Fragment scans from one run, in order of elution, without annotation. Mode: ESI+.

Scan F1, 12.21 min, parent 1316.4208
265.2548=2;309.2796=24;310.2836=9;353.3072=2;613.4338=1;745.5072=1;1313.4496=2;1313.9303=2;1314.4441=1;1316.4220=100.

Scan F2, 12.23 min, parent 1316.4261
83.0866=1;265.2543=2;309.2817=31;310.2832=6;311.2879=1;569.4019=1;701.4812=1;1281.8870=1;1313.4423=3;1313.9508=2;1314.4437=4;1316.4232=100.

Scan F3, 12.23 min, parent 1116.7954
307.2665=5;309.2822=8;1112.7893=7;1113.2889=15;1113.4100=4;1113.7964=17;1114.2916=9;1114.8177=7;1116.7964=100.

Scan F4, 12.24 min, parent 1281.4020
283.2642=8;309.2814=17;310.2837=5;1278.8983=4;1279.4154=3;1279.8668=2;1281.3999=100.

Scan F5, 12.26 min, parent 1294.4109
265.2526=1;309.2805=27;310.2833=6;1290.4072=1;1290.9053=3;1291.4264=4;1291.9208=4;1292.4180=3;1294.4087=100.

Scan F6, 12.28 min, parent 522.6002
270.3129=4;522.5981=100.

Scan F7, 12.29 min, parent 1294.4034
309.2805=21;310.2867=8;311.2960=2;1139.8138=2;1161.8512=1;1289.9008=2;1290.4192=3;1290.9102=3;1291.4037=3;1291.4435=3;1291.9197=3;1292.4393=2;1294.4086=100.

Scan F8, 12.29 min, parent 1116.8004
309.2805=13;310.2889=5;1112.8021=8;1113.2938=33;1113.7986=22;1114.2993=13;1116.7922=100.

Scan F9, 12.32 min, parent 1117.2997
309.2790=8;310.2852=3;1113.2786=7;1113.7947=12;1114.2980=6;1114.8038=3;1115.2948=3;1117.2938=100.

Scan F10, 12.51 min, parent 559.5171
173.9925=4;559.5191=100.

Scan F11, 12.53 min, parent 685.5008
90.9760=5;617.5122=100;618.5156=37;619.5168=7.

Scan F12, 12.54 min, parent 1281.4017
283.2629=7;284.2713=2;309.2818=22;310.2819=4;1278.4324=3;1278.8652=2;1278.9369=3;1279.4410=2;1281.4009=100.

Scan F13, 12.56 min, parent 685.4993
90.9763=5;327.2258=2;617.5118=100;618.5162=46;619.5175=7;683.7401=2.

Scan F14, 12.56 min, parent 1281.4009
283.2668=8;309.2802=38;310.2819=8;1278.9246=3;1279.3973=3;1281.4026=100.

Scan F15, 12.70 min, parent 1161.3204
307.2644=3;309.2784=8;310.2781=2;1158.8484=2;1161.3226=100.

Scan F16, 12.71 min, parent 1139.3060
307.2669=3;309.2789=8;310.2849=3;1135.7882=2;1136.3142=2;1136.8247=2;1137.3265=2;1139.3080=100.

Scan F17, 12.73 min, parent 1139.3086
307.2607=2;309.2773=12;310.2839=2;1136.8326=2;1139.3064=100.

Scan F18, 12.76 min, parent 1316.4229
265.2529=1;309.2806=24;310.2859=4;311.2826=1;353.3094=1;569.4019=1;657.4551=1;745.5137=1;1281.4008=1;1313.4413=1;1313.9452=2;1314.4359=2;1314.9200=2;1316.4175=100.

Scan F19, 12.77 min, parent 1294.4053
309.2815=22;310.2806=5;311.2863=1;613.4209=1;1290.4034=1;1290.9042=3;1291.4293=2;1291.9319=3;1292.4277=2;1292.8870=1;1294.4089=100.

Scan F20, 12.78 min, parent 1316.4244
265.2541=1;309.2784=23;310.2846=6;311.3018=1;1314.4559=2;1316.4227=100.

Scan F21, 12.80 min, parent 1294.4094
247.2443=1;265.2534=2;309.2798=27;310.2856=6;311.2894=1;1289.8916=2;1290.9058=1;1291.4240=3;1291.9114=3;1292.3669=1;1292.4285=3;1294.4099=100.

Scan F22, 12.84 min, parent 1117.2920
307.2637=3;309.2795=10;310.2807=3;1113.2993=8;1113.7932=7;1114.3004=8;1114.8207=4;1115.2938=2;1117.2952=100.

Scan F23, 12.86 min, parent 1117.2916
309.2818=5;1113.2910=5;1113.7905=10;1114.3075=6;1114.8044=4;1115.2920=3;1117.2968=100.

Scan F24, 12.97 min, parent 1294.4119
265.2544=1;309.2806=22;310.2849=5;311.2812=1;1290.3927=1;1290.8230=1;1290.9235=2;1291.4197=3;1291.9097=3;1292.4246=3;1294.4095=100.

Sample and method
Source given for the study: food metagenome
Mass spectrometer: maXis
Material: food and beverage
Method: C18 RP-UHPLC, Bruker maXis Impact Q-TOF, positive mode LC-MS/MS
Extract: ethanol
Dataset: Global Foodomics dataset 3500
Accession: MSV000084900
